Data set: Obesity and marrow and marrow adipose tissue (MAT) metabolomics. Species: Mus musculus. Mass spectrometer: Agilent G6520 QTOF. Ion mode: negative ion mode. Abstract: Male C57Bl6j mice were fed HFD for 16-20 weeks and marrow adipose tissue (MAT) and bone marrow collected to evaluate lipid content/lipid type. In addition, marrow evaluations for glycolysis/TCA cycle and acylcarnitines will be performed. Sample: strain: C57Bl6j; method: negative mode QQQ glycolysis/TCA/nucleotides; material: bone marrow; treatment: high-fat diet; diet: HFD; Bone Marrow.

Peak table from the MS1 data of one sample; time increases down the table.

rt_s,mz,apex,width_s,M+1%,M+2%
1078,352.835,2.0e3,8,-,-
1078,176.927,1.5e3,5,-,-
1078,136.914,1.4e3,4,-,-
1078,514.898,1.3e3,10,-,-
1079,118.942,4.7e3,19,-,-
1079,154.934,1.9e3,10,-,-
1079,218.909,1.3e3,11,-,-
1079,489.043,1.2e3,9,-,-
1080,394.949,3.7e3,12,18,-
1080,234.887,1.9e3,10,-,-
1081,188.964,4.0e3,7,-,-
1081,378.973,3.6e3,8,-,-
1081,316.982,1.6e3,13,-,-
1082,78.959,4.0e3,6,-,-
1082,480.960,2.8e3,7,-,-
1082,540.947,2.1e3,7,-,-
1082,332.956,1.9e3,14,-,-
1082,578.904,1.8e3,5,-,-
1082,282.946,1.7e3,4,-,-
1082,553.044,1.7e3,6,-,-
1082,519.054,1.5e3,7,-,-
1082,594.885,1.2e3,4,-,-
1083,435.024,2.2e3,5,-,-
1083,436.119,1.3e3,8,-,-
1083,284.269,1.2e3,169,-,-
1084,478.985,4.0e3,7,28,-
1084,168.990,2.8e3,17,-,-
1084,621.017,2.7e3,6,-,-
1084,457.005,2.5e3,6,-,-
1084,472.977,2.4e3,6,19,-
1084,509.124,2.3e3,9,42,-
1084,455.084,2.1e3,20,-,-
1084,605.044,2.0e3,6,-,-
1084,280.023,1.7e3,8,-,-
1084,324.944,1.6e3,11,-,-
1084,782.992,1.5e3,4,-,-
1084,1019.255,1.3e3,8,47,-
1085,435.121,6.0e3,10,-,-
1085,630.099,2.0e3,8,-,-
1085,427.009,1.9e3,6,-,-
1086,398.960,4.6e3,9,-,-
1086,122.025,4.2e3,6,-,-
1086,418.945,3.8e3,8,-,-
1086,707.019,2.8e3,5,-,-
1086,434.920,2.1e3,8,-,-
1086,166.015,1.8e3,6,-,-
1087,304.063,5.7e3,8,27,-
1087,668.065,3.8e3,9,-,-
1087,470.144,1.4e3,7,-,-
1087,706.026,1.3e3,8,-,-
1088,236.024,4.2e3,7,-,-
1088,684.040,4.2e3,7,-,-
1088,373.101,2.2e3,7,19,-
1088,582.075,1.4e3,9,-,-
1088,681.111,1.4e3,9,31,-
1088,782.043,1.4e3,12,110,-
1090,397.974,4.5e3,9,-,-
1090,208.936,3.6e3,13,-,-
1090,492.046,1.4e3,9,-,-
1090,457.969,1.2e3,5,-,-
1091,232.925,5.6e3,13,-,-
1091,360.002,5.2e3,9,-,-
1091,344.028,4.8e3,9,-,-
1091,381.999,3.5e3,11,-,-
1091,683.056,3.1e3,6,-,-
1091,667.082,2.2e3,7,-,-
1091,417.962,2.0e3,8,-,-
1091,288.912,1.7e3,8,-,-
1092,400.023,3.6e3,8,-,-
1092,210.932,1.4e3,8,-,-
1092,453.935,1.3e3,9,-,-
1092,160.842,1.3e3,7,-,-
1093,286.914,3.2e3,11,-,-
1094,330.063,4.7e3,9,-,-
1094,707.067,4.0e3,6,-,-
1094,691.093,3.1e3,8,-,-
1094,173.003,1.3e3,18,-,-
1095,337.057,1.8e3,10,-,-
1096,692.083,1.7e3,13,-,-
1096,437.078,1.5e3,14,-,-
1097,466.015,2.2e3,19,28,-
1097,420.997,2.2e3,19,-,-
1097,457.948,1.9e3,13,-,-
1097,719.357,1.9e3,12,121,-
1097,493.923,1.3e3,10,-,-
1098,121.030,3.9e3,9,9,-
1098,441.974,3.3e3,13,17,-
1098,165.019,3.2e3,9,-,-
1098,477.950,2.1e3,11,-,-
1098,479.944,1.6e3,19,-,-
1099,444.030,4.3e3,14,-,-
1099,134.047,2.7e3,15,-,-
1099,805.011,2.2e3,12,33,65
1099,481.987,2.2e3,20,-,-
1100,428.060,3.5e3,17,22,-
1100,789.036,3.1e3,11,24,73
1100,1078.134,2.6e3,12,52,-
1100,1079.539,2.0e3,11,114,-
1100,769.034,1.7e3,13,-,-
1100,1100.122,1.6e3,10,41,-
1100,775.057,1.3e3,10,31,-
1101,708.136,5.1e3,10,-,-
1101,717.090,1.6e3,15,33,-
1101,746.095,1.3e3,10,-,-
1102,753.068,3.2e3,12,33,-
1102,450.036,2.4e3,19,22,-
1102,1062.165,2.3e3,11,48,24
1102,561.980,1.7e3,9,-,-
1102,386.013,1.5e3,16,-,-
1102,360.075,1.4e3,15,-,-
1103,516.056,4.7e3,13,23,8
1104,502.011,6.1e3,13,29,15
1105,272.090,3.8e3,10,19,-
1105,1034.122,2.6e3,10,33,35
1105,653.136,2.1e3,12,-,-
1105,1002.176,1.9e3,10,44,31
1105,306.570,1.9e3,11,-,-
1105,1056.106,1.5e3,9,47,-
1105,1040.143,1.4e3,12,45,-
1105,696.129,1.2e3,9,-,-
1105,636.131,1.2e3,12,-,-
1106,304.053,3.3e3,7,-,-
1106,338.050,1.7e3,11,-,-
1107,687.060,5.2e3,12,32,37
1107,1018.150,3.3e3,11,52,41
1107,423.030,2.2e3,9,-,-
1107,482.105,1.4e3,11,-,-
1109,604.073,4.5e3,7,25,-
1109,655.112,4.3e3,11,30,16
1109,709.046,2.7e3,15,-,-
1109,610.274,1.4e3,11,39,-
1110,810.743,6.3e3,11,127,-
1110,777.720,2.0e3,9,112,-
1110,626.041,1.4e3,9,29,-
1112,608.055,2.5e3,11,-,-
1112,607.804,2.1e3,10,86,-
1113,668.792,1.3e3,9,86,-
1114,781.352,2.3e3,11,80,-
1114,669.110,2.0e3,9,-,-
1114,491.713,1.4e3,9,-,-
1115,551.773,3.4e3,9,56,-
1116,458.182,3.9e3,8,26,-
1116,433.936,1.3e3,9,-,-
1117,211.002,6.1e3,9,-,-
1117,344.029,5.4e3,10,16,-
1117,400.023,3.5e3,8,23,-
1117,683.056,3.3e3,8,23,19
1117,667.081,3.3e3,6,24,-
1117,417.961,2.5e3,8,-,-
1118,455.932,1.9e3,8,-,-
1118,453.938,1.6e3,10,-,-
1118,442.001,1.3e3,7,-,-
1118,457.974,1.3e3,8,-,-
1120,160.842,2.3e3,20,-,-
1120,162.839,2.0e3,20,-,-
1120,110.899,1.6e3,21,-,-
1121,233.925,1.5e3,25,-,-
1121,470.259,1.4e3,17,-,-
1121,345.090,1.3e3,16,-,-
1122,247.043,3.5e3,24,14,-
1122,258.922,1.6e3,23,-,-
1123,461.271,2.5e3,26,-,-
1123,775.363,1.3e3,9,44,-
1123,274.053,1.3e3,16,-,-
1124,503.278,1.8e3,18,37,-
1124,444.243,1.2e3,20,-,-
1125,487.284,4.1e3,20,37,56
1125,197.808,2.4e3,22,-,-
1125,336.899,1.3e3,19,-,-
1126,286.913,5.1e3,23,19,-
1126,325.021,2.8e3,20,-,-
1126,210.932,2.0e3,22,-,-
1126,195.811,1.7e3,20,-,-
1126,364.890,1.4e3,22,-,-
1127,208.935,4.4e3,22,-,-
1127,875.862,3.8e3,11,97,-
1127,108.902,2.3e3,21,-,-
1127,877.366,1.5e3,10,-,-
1127,327.017,1.5e3,7,-,-
1127,339.036,1.3e3,18,-,-
1128,883.848,2.2e3,12,102,-
1128,867.872,2.1e3,12,90,-
1128,310.903,1.4e3,18,-,-
1128,886.852,1.3e3,8,89,-
1129,848.395,2.1e3,14,22,32
1130,288.911,2.5e3,23,-,-
1130,400.008,1.3e3,6,-,-
1131,307.079,2.5e3,13,-,-
1131,876.861,2.2e3,11,-,-
1131,482.008,1.7e3,10,-,-
1131,932.834,1.5e3,5,80,-
1132,905.868,2.7e3,12,93,-
1132,924.853,2.3e3,9,94,-
1133,312.889,2.7e3,13,-,-
1133,497.985,1.8e3,9,-,-
1133,294.884,1.4e3,13,-,-
1134,894.877,5.2e3,12,86,-
1134,154.933,4.4e3,26,-,-
1134,460.030,3.5e3,12,17,-
1134,170.902,2.2e3,20,-,-
1135,913.857,4.3e3,13,86,-
1135,291.084,3.0e3,12,-,-
1136,134.924,2.0e3,11,-,-
1136,724.329,1.8e3,15,-,-
1136,178.973,1.3e3,20,-,-
1137,962.844,1.2e3,12,103,-
1138,118.952,1.5e3,51,-,-
1138,724.831,1.3e3,18,68,-
1140,78.959,3.6e3,51,-,-
1140,492.793,1.3e3,46,-,-
1140,996.090,1.2e3,13,-,-
1141,708.347,2.2e3,8,-,-
1141,488.794,1.9e3,44,-,-
1141,578.239,1.5e3,15,-,-
1142,999.093,2.2e3,15,-,-
1142,998.893,1.5e3,16,57,-
1142,996.100,1.4e3,15,-,-
1142,995.896,1.3e3,17,24,-
1143,825.749,5.0e3,13,-,-
1143,707.927,4.0e3,12,-,-
1143,707.783,3.5e3,13,-,-
1143,708.354,2.5e3,15,-,-
1143,602.747,1.5e3,39,-,-
1144,826.746,4.4e3,16,-,-
1144,999.494,2.2e3,14,16,-
1144,472.821,2.1e3,46,-,-
1144,999.690,1.3e3,16,-,-
1145,991.100,5.8e3,15,-,-
1145,708.068,3.7e3,14,-,-
1145,708.212,3.1e3,14,-,-
1145,999.292,1.8e3,18,-,-
1146,707.643,1.7e3,11,-,-
1146,708.689,1.6e3,15,-,-
1146,708.498,1.3e3,13,-,-
1150,134.927,1.7e3,35,-,-
1152,586.773,3.6e3,40,-,-
1152,312.882,2.4e3,11,-,-
1153,368.836,3.4e3,45,-,-
1154,722.706,1.2e3,35,-,-
1155,570.799,2.8e3,41,-,-
1155,332.881,1.7e3,41,-,-
1156,466.813,5.5e3,42,-,-
1156,588.746,2.0e3,41,-,-
1156,291.032,1.9e3,49,-,-
1157,372.841,2.2e3,48,-,-
1157,454.826,2.1e3,17,-,-
1158,468.813,1.4e3,33,-,-
1158,592.747,1.3e3,24,-,-
1159,708.699,1.4e3,25,-,-
1160,312.883,3.1e3,7,-,-
1160,158.926,2.6e3,33,-,-
1160,476.813,1.3e3,36,-,-
1161,214.892,5.6e3,45,-,-
1161,564.790,1.7e3,44,-,-
1162,252.925,3.5e3,52,-,-
1163,454.822,2.6e3,8,-,-
1164,434.863,3.7e3,41,-,-
1164,556.785,1.5e3,36,-,-
1165,452.808,6.0e3,38,-,-
1165,175.948,1.4e3,36,-,-
1165,249.976,1.3e3,54,-,-
1166,428.857,3.4e3,36,-,-
1166,316.880,1.6e3,19,-,-
1166,416.842,1.4e3,21,-,-
1167,296.879,4.3e3,28,-,-
1168,336.887,4.9e3,44,-,-
1168,356.859,2.2e3,41,-,-
1169,436.828,5.6e3,31,-,-
1169,548.815,1.4e3,39,-,-
1169,346.872,1.3e3,20,-,-
1169,294.883,1.3e3,29,-,-
1169,237.903,1.2e3,22,-,-
1170,374.847,2.8e3,29,-,-
1170,474.810,2.3e3,28,-,-
1171,394.848,2.7e3,26,-,-
1171,560.875,2.0e3,16,-,-
1171,376.840,1.5e3,26,-,-
1171,255.914,1.4e3,28,-,-
1171,576.767,1.4e3,25,-,-
1172,316.876,1.8e3,24,-,-
1172,238.904,1.2e3,15,-,-
1173,572.765,3.4e3,35,-,-
1173,156.935,3.2e3,32,-,-
1173,454.825,2.4e3,13,-,-
1177,698.682,1.7e3,7,65,-
1178,581.958,2.1e3,4,38,-
1179,595.963,5.0e3,6,-,-
1179,579.986,4.9e3,6,-,-
1179,501.986,2.2e3,6,-,-
1179,715.923,2.1e3,6,-,-
1179,601.968,1.8e3,5,-,-
1179,603.937,1.5e3,6,-,-
1179,717.891,1.2e3,5,-,-
1180,747.093,6.2e3,5,-,-
1180,763.067,5.5e3,6,31,-
1180,247.057,3.7e3,7,-,-
1180,519.996,3.5e3,6,-,-
1180,275.090,3.2e3,8,-,-
1180,229.045,2.4e3,5,-,-
1180,317.101,2.3e3,7,-,-
1180,617.942,1.9e3,6,-,-
1180,883.026,1.8e3,5,-,-
1180,566.945,1.4e3,5,-,-
1181,564.974,4.0e3,6,15,-
1181,400.009,3.8e3,7,-,-
1181,679.154,2.6e3,6,33,-
1181,1088.168,2.2e3,4,-,-
1181,868.017,2.2e3,6,-,-
1181,1111.119,2.2e3,7,54,-
1181,602.936,1.5e3,4,-,-
1181,312.890,1.5e3,6,-,-
1181,150.042,1.3e3,7,-,-
1182,384.033,5.0e3,8,-,-
1182,420.012,2.4e3,6,-,-
1182,1095.142,2.2e3,5,-,-
1182,435.984,2.2e3,8,-,-
1182,770.058,1.7e3,6,-,-
1182,852.043,1.3e3,5,-,-
1183,1080.131,4.3e3,6,-,-
1183,1096.109,3.8e3,7,50,22
1183,303.085,3.4e3,7,-,-
1183,486.976,1.9e3,11,-,-
1183,553.076,1.7e3,7,-,-
1185,291.080,1.4e3,15,-,-
1185,211.002,1.4e3,11,-,-
1186,135.032,4.0e3,10,-,-
1186,267.074,3.7e3,10,15,-
1186,386.000,3.3e3,12,-,-
1186,837.029,1.7e3,11,-,-
1186,564.964,1.5e3,8,-,-
1187,719.051,4.3e3,8,32,-
1187,1103.076,3.7e3,8,46,42
1187,1067.100,2.6e3,7,-,-
1187,451.017,2.0e3,10,-,-
1187,737.046,1.8e3,8,36,-
1187,1087.097,1.8e3,8,50,52
1187,1119.057,1.8e3,8,-,-
1188,755.036,5.1e3,9,26,16
1188,387.000,2.6e3,12,-,-
1188,853.005,2.3e3,11,47,-
1188,173.014,1.7e3,8,-,-
1189,502.996,5.1e3,11,27,-
1189,386.995,2.3e3,12,-,-
1189,740.187,2.3e3,9,37,24
1189,771.004,1.9e3,8,-,-
1189,1068.071,1.7e3,7,-,-
1189,1067.293,1.7e3,13,47,-
1189,336.017,1.3e3,10,-,-
1190,420.974,3.3e3,10,-,-
1190,134.896,2.2e3,15,-,-
1190,739.052,2.2e3,10,33,-
1190,484.978,1.4e3,13,-,-
1190,194.907,1.4e3,6,-,-
1191,422.089,5.5e3,7,18,-
1191,771.287,3.1e3,7,47,-
1191,422.969,1.9e3,12,-,-
1192,442.956,3.1e3,9,-,-
1192,1067.799,2.0e3,14,-,-
1192,458.931,1.6e3,9,-,-
1192,843.392,1.3e3,9,57,-
1193,298.070,2.2e3,6,-,-
1193,1067.541,1.9e3,14,-,-
1194,307.080,1.3e3,38,-,-
1195,162.839,2.6e3,37,-,-
1195,485.066,1.4e3,7,-,-
1195,663.161,1.3e3,8,-,-
1195,758.826,1.3e3,9,86,-
1197,330.576,2.5e3,8,-,-
1198,662.159,3.7e3,9,-,-
1198,160.842,2.8e3,97,-,-
1198,205.037,2.1e3,9,-,-
1199,234.920,3.4e3,29,14,-
1200,287.912,1.8e3,31,-,-
1201,601.011,2.7e3,9,-,-
1201,616.984,2.4e3,9,-,-
1201,940.924,1.7e3,12,93,-
1201,108.902,1.7e3,137,-,-
1201,336.901,1.5e3,11,-,-
1202,210.932,2.7e3,32,-,-
1203,248.030,1.9e3,8,-,-
1203,204.034,1.9e3,9,-,-
1203,275.020,1.6e3,10,-,-
1205,290.969,3.3e3,8,-,-
1206,364.890,2.3e3,30,-,-
1206,195.811,1.7e3,37,-,-
1207,366.888,1.3e3,30,-,-
1207,345.091,1.3e3,30,-,-
1208,288.910,4.3e3,32,-,-
1208,325.020,2.7e3,30,31,54
1208,310.902,2.2e3,27,-,-
1208,197.808,1.9e3,97,-,-
1208,339.035,1.4e3,30,31,46
1208,249.975,1.3e3,19,-,-
1209,208.935,6.3e3,32,-,-
1209,256.239,1.3e3,9,-,-
1210,463.268,1.6e3,67,-,-
1210,470.257,1.4e3,29,-,-
1211,591.092,1.6e3,10,-,-
1212,59.014,2.2e3,32,-,-
1212,481.059,1.3e3,10,38,-
